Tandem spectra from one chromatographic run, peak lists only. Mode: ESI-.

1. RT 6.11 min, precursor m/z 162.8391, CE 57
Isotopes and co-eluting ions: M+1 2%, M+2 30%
92.996 : 1
118.992 : 1
162.839 : 100

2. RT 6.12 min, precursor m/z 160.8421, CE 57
116.928 : 1
160.842 : 100

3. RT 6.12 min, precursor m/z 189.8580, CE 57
61.988 : 28
101.952 : 8
112.040 : 3
143.865 : 100
161.876 : 54
189.858 : 16

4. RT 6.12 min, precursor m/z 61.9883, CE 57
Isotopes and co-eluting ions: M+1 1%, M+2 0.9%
61.988 : 100

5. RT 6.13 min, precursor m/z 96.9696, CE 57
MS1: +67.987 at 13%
78.959 : 100
96.970 : 10

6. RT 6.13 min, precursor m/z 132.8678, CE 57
51.230 : 2
67.334 : 2
77.076 : 2
110.730 : 2
132.868 : 100

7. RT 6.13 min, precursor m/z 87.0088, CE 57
87.009 : 100

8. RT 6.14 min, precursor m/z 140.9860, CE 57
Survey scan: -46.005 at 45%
51.209 : 81
55.395 : 79
62.015 : 91
66.882 : 100
78.959 : 85

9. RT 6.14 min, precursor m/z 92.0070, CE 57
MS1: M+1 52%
88.964 : 100

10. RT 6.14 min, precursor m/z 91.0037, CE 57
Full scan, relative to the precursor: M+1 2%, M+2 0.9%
63.995 : 100

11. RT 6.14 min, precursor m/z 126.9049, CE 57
72.039 : 1
126.905 : 100

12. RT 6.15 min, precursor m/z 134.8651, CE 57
92.024 : 2
102.927 : 2
104.923 : 2
134.865 : 100

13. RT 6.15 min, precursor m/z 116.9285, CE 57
73.029 : 9
83.650 : 2
84.605 : 2
99.926 : 71
116.928 : 100

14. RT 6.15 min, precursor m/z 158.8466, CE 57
79.060 : 5
80.216 : 5
158.847 : 100

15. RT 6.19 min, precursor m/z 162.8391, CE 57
75.810 : 2
92.996 : 5
112.496 : 2
118.993 : 7
119.295 : 2
162.839 : 100

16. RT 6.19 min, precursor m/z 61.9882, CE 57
61.988 : 100

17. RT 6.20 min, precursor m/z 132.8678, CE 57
59.488 : 3
77.836 : 3
84.994 : 3
87.333 : 3
120.043 : 3
132.868 : 100

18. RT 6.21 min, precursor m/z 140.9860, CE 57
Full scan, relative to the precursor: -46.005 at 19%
52.383 : 100
101.468 : 86

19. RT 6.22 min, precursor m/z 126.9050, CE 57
76.046 : 1
102.865 : 1
104.920 : 1
126.905 : 100

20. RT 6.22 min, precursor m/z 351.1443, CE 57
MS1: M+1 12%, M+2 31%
73.882 : 24
74.894 : 28
135.032 : 100
267.074 : 60
288.339 : 29
332.961 : 28

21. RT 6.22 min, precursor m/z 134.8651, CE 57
100.088 : 3
104.926 : 3
134.865 : 100

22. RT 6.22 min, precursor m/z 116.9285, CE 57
71.930 : 3
73.029 : 16
99.926 : 76
116.928 : 100

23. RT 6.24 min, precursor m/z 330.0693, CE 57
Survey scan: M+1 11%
61.988 : 100
164.875 : 5
216.934 : 9
216.957 : 16

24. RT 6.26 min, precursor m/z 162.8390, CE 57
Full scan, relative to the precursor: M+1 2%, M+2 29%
66.983 : 2
86.956 : 3
92.995 : 6
118.993 : 11
120.086 : 3
142.993 : 3
162.839 : 100

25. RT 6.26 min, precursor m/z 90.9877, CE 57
52.945 : 71
54.970 : 65
59.935 : 66
62.943 : 68
68.043 : 66
68.915 : 73
69.071 : 67
82.001 : 57
83.043 : 66
83.991 : 100
86.908 : 62

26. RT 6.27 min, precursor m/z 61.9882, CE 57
61.988 : 100

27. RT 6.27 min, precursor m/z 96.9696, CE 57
78.959 : 100
96.970 : 11

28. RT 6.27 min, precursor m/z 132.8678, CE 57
62.603 : 2
62.607 : 2
63.016 : 2
69.277 : 3
79.830 : 2
82.129 : 2
132.868 : 100

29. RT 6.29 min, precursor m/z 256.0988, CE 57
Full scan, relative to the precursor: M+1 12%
102.075 : 10
112.071 : 30
114.872 : 10
122.055 : 100
138.050 : 11
148.071 : 37
166.082 : 28
184.877 : 11
192.060 : 79
219.845 : 49
238.088 : 23

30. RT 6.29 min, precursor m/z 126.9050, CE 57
104.914 : 2
126.905 : 100

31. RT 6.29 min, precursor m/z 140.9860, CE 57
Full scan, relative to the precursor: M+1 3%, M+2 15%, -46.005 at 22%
63.114 : 63
66.111 : 69
66.370 : 72
68.262 : 80
104.761 : 83
106.299 : 100
130.458 : 73

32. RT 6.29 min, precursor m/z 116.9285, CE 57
52.912 : 3
56.020 : 3
73.029 : 10
76.070 : 3
98.938 : 3
99.926 : 79
116.929 : 100

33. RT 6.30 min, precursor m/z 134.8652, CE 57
50.582 : 2
53.673 : 2
81.282 : 2
86.632 : 2
87.181 : 2
118.442 : 2
134.865 : 100

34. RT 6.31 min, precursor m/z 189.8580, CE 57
61.988 : 42
94.967 : 5
101.951 : 6
112.040 : 7
143.865 : 100
159.913 : 6
161.876 : 53
189.857 : 9

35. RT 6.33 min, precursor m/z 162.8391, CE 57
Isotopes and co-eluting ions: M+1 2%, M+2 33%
92.996 : 2
118.993 : 2
141.919 : 1
142.993 : 1
162.839 : 100

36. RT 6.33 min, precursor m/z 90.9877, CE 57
51.711 : 86
56.729 : 88
58.334 : 88
65.817 : 85
67.417 : 81
68.393 : 100

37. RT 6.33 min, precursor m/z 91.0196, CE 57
50.885 : 95
57.937 : 94
60.153 : 100
81.892 : 91

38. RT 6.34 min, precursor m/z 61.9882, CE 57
61.988 : 100

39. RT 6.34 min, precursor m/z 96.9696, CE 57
78.959 : 100
96.970 : 10

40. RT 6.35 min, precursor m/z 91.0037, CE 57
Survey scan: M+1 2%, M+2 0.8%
72.471 : 97
73.924 : 100

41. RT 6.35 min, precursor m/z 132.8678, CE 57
52.527 : 2
58.517 : 2
66.248 : 3
94.268 : 2
132.868 : 100

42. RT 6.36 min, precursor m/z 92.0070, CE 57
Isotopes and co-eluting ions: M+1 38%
54.072 : 100

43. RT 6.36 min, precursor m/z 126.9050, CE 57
96.071 : 1
104.019 : 1
126.905 : 100

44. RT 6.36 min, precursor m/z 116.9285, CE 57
73.029 : 9
99.926 : 64
116.928 : 100

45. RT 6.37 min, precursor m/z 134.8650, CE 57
65.137 : 2
66.608 : 2
74.879 : 2
76.340 : 2
79.366 : 2
134.865 : 100

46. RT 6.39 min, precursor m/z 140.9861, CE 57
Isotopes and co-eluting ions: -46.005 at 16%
59.482 : 84
61.269 : 88
62.116 : 93
68.938 : 80
73.391 : 80
75.520 : 100
90.741 : 78
113.135 : 84

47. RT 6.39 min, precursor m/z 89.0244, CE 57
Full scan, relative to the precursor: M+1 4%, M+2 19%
76.233 : 5
89.024 : 100

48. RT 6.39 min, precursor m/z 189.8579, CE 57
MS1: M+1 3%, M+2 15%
61.988 : 36
112.040 : 10
143.865 : 100
161.876 : 60
189.856 : 10

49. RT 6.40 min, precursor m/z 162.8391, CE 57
52.073 : 1
92.996 : 1
94.958 : 1
118.992 : 2
162.839 : 100

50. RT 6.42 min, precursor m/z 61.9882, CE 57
61.988 : 100

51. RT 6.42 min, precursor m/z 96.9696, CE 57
78.959 : 100
96.970 : 10

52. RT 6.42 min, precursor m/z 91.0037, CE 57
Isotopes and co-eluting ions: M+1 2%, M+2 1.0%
73.504 : 100

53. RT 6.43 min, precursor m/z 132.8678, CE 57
82.738 : 3
95.399 : 3
102.482 : 3
104.922 : 3
105.134 : 3
132.868 : 100

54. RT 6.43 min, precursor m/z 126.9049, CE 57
57.324 : 1
57.675 : 1
75.316 : 1
75.321 : 1
126.905 : 100

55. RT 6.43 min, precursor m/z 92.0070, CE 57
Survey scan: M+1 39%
67.583 : 91
84.304 : 100

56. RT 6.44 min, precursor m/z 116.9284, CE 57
73.029 : 16
99.926 : 83
105.122 : 4
116.928 : 100

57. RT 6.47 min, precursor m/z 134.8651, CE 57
61.484 : 2
64.783 : 3
78.722 : 3
102.250 : 4
104.924 : 4
134.865 : 100

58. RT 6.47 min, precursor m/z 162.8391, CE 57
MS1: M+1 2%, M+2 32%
65.009 : 1
92.996 : 3
118.993 : 2
129.954 : 1
162.839 : 100

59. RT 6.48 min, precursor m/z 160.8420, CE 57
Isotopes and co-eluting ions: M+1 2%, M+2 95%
57.034 : 2
67.098 : 1
99.045 : 1
101.025 : 1
116.928 : 1
160.842 : 100

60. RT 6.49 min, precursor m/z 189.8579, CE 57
61.988 : 35
112.040 : 8
143.865 : 100
161.876 : 49
189.858 : 17

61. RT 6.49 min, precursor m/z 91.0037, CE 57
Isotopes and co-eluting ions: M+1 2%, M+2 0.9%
50.760 : 97
52.633 : 99
73.664 : 100
75.138 : 91
79.394 : 95

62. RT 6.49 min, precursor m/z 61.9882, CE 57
61.988 : 100

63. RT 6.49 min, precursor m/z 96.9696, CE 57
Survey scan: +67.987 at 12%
78.959 : 100
96.970 : 11

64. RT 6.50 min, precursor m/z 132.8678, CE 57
70.618 : 3
71.014 : 4
126.943 : 3
132.868 : 100

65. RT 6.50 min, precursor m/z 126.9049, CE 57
52.871 : 1
72.495 : 1
84.788 : 1
112.087 : 1
126.905 : 100

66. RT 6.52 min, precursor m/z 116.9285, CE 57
54.021 : 3
73.030 : 14
99.926 : 64
116.929 : 100

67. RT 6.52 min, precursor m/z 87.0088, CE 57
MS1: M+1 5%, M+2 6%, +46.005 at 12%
86.729 : 100

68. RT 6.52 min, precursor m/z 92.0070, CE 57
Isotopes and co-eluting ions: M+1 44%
50.635 : 100
52.619 : 80
65.175 : 81
72.192 : 73
72.489 : 77

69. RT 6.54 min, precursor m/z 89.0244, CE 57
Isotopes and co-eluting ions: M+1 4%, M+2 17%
67.331 : 6
89.024 : 100

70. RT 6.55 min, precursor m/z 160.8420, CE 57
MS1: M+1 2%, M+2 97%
57.034 : 1
116.929 : 1
160.842 : 100

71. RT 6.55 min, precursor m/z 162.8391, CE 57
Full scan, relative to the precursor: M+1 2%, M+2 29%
57.951 : 1
92.996 : 2
118.993 : 2
142.992 : 1
162.839 : 100

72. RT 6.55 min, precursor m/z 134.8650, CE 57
84.001 : 2
120.924 : 2
134.865 : 100

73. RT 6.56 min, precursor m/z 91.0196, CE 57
60.438 : 100
60.543 : 72
70.976 : 85
72.378 : 80
74.028 : 85

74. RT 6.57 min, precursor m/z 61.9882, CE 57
61.988 : 100

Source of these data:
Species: Homo sapiens; Rickettsia parkeri
Acquired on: Thermo Q Exactive HF hybrid Orbitrap
Study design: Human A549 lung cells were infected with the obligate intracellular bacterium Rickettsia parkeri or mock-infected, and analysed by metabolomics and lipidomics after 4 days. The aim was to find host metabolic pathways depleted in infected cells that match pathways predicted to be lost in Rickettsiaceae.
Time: 4 days
Treatment: Rickettsia parkeri infection
Material: A549 cells
Strain: A549
Run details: genotype: Rickettsia parkeri & human
Project: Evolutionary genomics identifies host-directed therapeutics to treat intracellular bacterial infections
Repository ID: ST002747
